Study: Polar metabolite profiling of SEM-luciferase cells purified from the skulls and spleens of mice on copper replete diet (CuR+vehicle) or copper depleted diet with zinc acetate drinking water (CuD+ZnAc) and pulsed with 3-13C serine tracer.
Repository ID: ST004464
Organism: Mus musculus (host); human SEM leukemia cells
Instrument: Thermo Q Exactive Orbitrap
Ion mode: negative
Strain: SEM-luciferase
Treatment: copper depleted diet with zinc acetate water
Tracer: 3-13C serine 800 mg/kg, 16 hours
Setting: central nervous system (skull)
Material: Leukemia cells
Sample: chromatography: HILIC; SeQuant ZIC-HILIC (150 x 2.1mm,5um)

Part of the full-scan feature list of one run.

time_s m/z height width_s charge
106 143.072 2.3e5 14 -
106 309.154 1.9e5 50 -
107 846.594 3.8e6 65 1
107 821.580 2.3e6 31 1
107 870.594 2.0e6 33 1
107 842.563 1.9e6 34 -
107 284.260 6.8e5 14 -
107 327.234 6.1e5 8 -
107 894.591 4.1e5 28 -
107 828.580 4.1e5 25 -
107 166.015 3.8e5 56 -
107 311.297 3.6e5 14 -
107 91.717 3.2e5 17 -
107 744.558 2.9e5 24 -
107 152.985 2.7e5 21 -
107 784.520 2.5e5 12 -
107 331.266 2.3e5 7 -
107 576.129 2.2e5 9 -
108 155.993 2.5e6 28 1
108 251.097 2.2e6 19 1
108 818.561 2.2e6 34 1
108 265.158 1.9e6 15 -
108 420.035 1.4e6 24 1
108 868.578 1.3e6 64 1
108 253.218 1.2e6 15 -
108 260.993 1.2e6 23 -
108 279.161 9.0e5 13 -
108 447.136 8.9e5 16 -
108 426.989 7.3e5 17 -
108 185.969 6.9e5 29 -
108 388.062 6.9e5 19 -
108 168.967 6.6e5 22 -
108 269.249 6.5e5 16 -
108 507.983 5.0e5 15 -
108 303.234 4.1e5 15 -
108 422.766 4.1e5 10 -
108 277.992 3.6e5 15 -
108 762.515 2.8e5 14 -
108 173.010 2.7e5 99 -
108 94.113 2.6e5 14 -
108 806.597 1.9e5 10 -
109 351.980 2.4e6 25 -
109 792.546 2.3e6 38 1
109 763.568 2.0e6 21 1
109 391.026 1.9e6 18 1
109 844.578 1.8e6 67 1
109 180.013 1.7e6 24 -
109 369.982 8.2e5 11 -
109 236.106 6.5e5 25 -
109 337.014 6.2e5 22 -
109 382.999 6.2e5 8 -
109 105.751 5.9e5 24 -
109 341.062 5.5e5 14 -
109 193.160 4.9e5 16 -
109 892.576 4.7e5 33 -
109 312.292 4.7e5 23 -
109 94.754 4.6e5 24 -
109 816.545 4.2e5 23 -
109 627.364 4.2e5 15 -
109 255.197 3.8e5 5 -
109 299.260 3.7e5 28 -
109 474.287 3.2e5 31 -
109 311.151 2.9e5 22 -
109 115.040 2.3e5 25 -
109 367.232 1.9e5 16 -
110 379.033 1.5e6 24 -
110 239.130 9.3e5 26 -
110 271.229 6.4e5 22 -
110 799.257 6.2e5 15 -
110 241.218 5.9e5 28 -
110 366.983 5.2e5 25 -
110 290.991 5.2e5 22 -
110 583.336 4.5e5 11 -
110 671.390 4.4e5 13 -
110 295.156 4.1e5 18 -
110 378.811 4.0e5 23 -
110 673.486 4.0e5 18 -
110 539.309 3.7e5 13 -
110 379.212 3.3e5 11 -
110 815.033 3.2e5 17 -
110 244.018 2.5e5 11 -
111 259.985 9.6e5 25 -
111 368.573 9.2e5 20 -
111 427.000 6.6e5 19 -
111 383.009 5.5e5 24 -
111 195.140 3.9e5 26 -
111 305.020 3.8e5 24 -
111 486.997 3.8e5 22 -
111 313.239 3.6e5 31 -
111 267.161 3.1e5 24 -
111 257.240 2.8e5 15 -
111 316.012 2.6e5 14 -
111 321.221 2.6e5 13 -
111 235.171 2.1e5 9 -
111 448.139 2.0e5 8 -
112 135.945 4.0e6 38 -
112 422.974 1.8e6 22 -
112 248.081 1.0e6 24 2
112 554.134 1.0e6 21 -
112 224.003 9.6e5 17 -
112 422.960 7.8e5 21 -
112 253.145 7.3e5 24 -
112 226.009 7.0e5 7 -
112 209.155 5.8e5 25 -
112 277.145 5.4e5 29 -
112 738.512 4.2e5 38 -
112 759.445 3.4e5 9 -
112 214.001 3.2e5 25 -
112 510.143 2.8e5 9 -
112 309.985 2.4e5 13 -
114 364.988 3.2e6 24 1
114 422.968 2.2e6 23 -
114 506.980 2.0e6 24 -
114 276.988 1.7e6 25 -
114 352.972 1.7e6 22 1
114 378.983 1.6e6 24 -
114 226.007 7.2e5 25 -
114 556.167 4.9e5 17 -
114 239.060 4.8e5 13 -
114 522.954 4.7e5 16 -
114 213.187 4.5e5 26 -
114 503.975 4.4e5 17 -
114 536.506 4.0e5 23 -
114 299.188 3.7e5 19 -
114 94.114 3.1e5 16 -
114 307.156 2.8e5 16 -
114 351.219 2.6e5 9 -
114 266.162 2.4e5 15 -
114 108.004 2.3e5 19 -
115 334.018 4.3e6 24 -
115 349.010 3.8e6 24 1
115 382.007 3.6e6 25 -
115 265.030 3.2e6 24 -
115 368.072 2.6e6 21 -
115 243.017 1.9e6 24 -
115 848.609 1.8e6 75 -
115 539.159 1.7e6 28 -
115 335.010 1.6e6 22 1
115 798.255 1.2e6 16 -
115 416.949 1.0e6 18 -
115 327.181 8.8e5 82 -
115 277.182 7.4e5 25 -
115 394.008 6.5e5 22 -
115 409.986 5.8e5 22 -
115 363.979 4.6e5 23 -
115 723.522 4.6e5 24 -
115 335.224 4.4e5 21 -
115 243.197 4.2e5 20 -
115 390.241 4.0e5 10 -
115 528.275 3.6e5 19 -
115 615.027 3.4e5 11 -
115 291.125 3.2e5 13 -
115 699.501 3.1e5 17 -
115 451.257 2.9e5 8 -
115 323.170 2.8e5 78 -
115 229.987 2.7e5 18 -
115 230.995 2.4e5 16 -
116 167.005 1.4e6 85 -
116 199.171 1.3e6 29 -
116 349.978 1.1e6 9 -
116 212.003 9.6e5 28 -
116 336.022 8.4e5 26 -
116 393.023 8.1e5 20 -
116 352.982 7.2e5 11 -
116 410.979 6.0e5 23 -
116 458.971 5.4e5 9 -
116 154.997 5.3e5 11 -
116 215.166 5.2e5 18 -
116 737.153 4.7e5 23 -
116 325.167 4.6e5 28 -
116 179.018 4.6e5 25 -
116 332.975 4.5e5 9 -
116 682.017 3.7e5 8 -
116 422.763 3.5e5 17 -
116 311.224 3.3e5 24 -
116 313.176 3.2e5 46 -
116 207.140 3.0e5 18 -
116 241.073 2.6e5 8 -
116 830.594 2.5e5 21 -
117 307.990 2.4e6 25 1
117 308.982 1.6e6 24 -
117 304.066 1.5e6 23 -
117 244.009 1.1e6 23 -
117 228.023 9.5e5 18 -
117 843.566 9.5e5 31 -
117 269.213 8.6e5 55 -
117 456.941 8.2e5 18 -
117 350.985 8.1e5 10 -
117 185.155 7.9e5 14 -
117 464.317 6.7e5 24 -
117 329.235 5.3e5 9 -
117 241.182 5.2e5 23 -
117 270.208 4.6e5 17 -
117 257.990 4.5e5 22 -
117 423.235 4.5e5 16 -
117 765.575 4.4e5 19 -
117 273.479 4.4e5 10 -
117 354.103 4.4e5 14 -
117 555.137 3.5e5 18 -
117 349.032 3.4e5 15 -
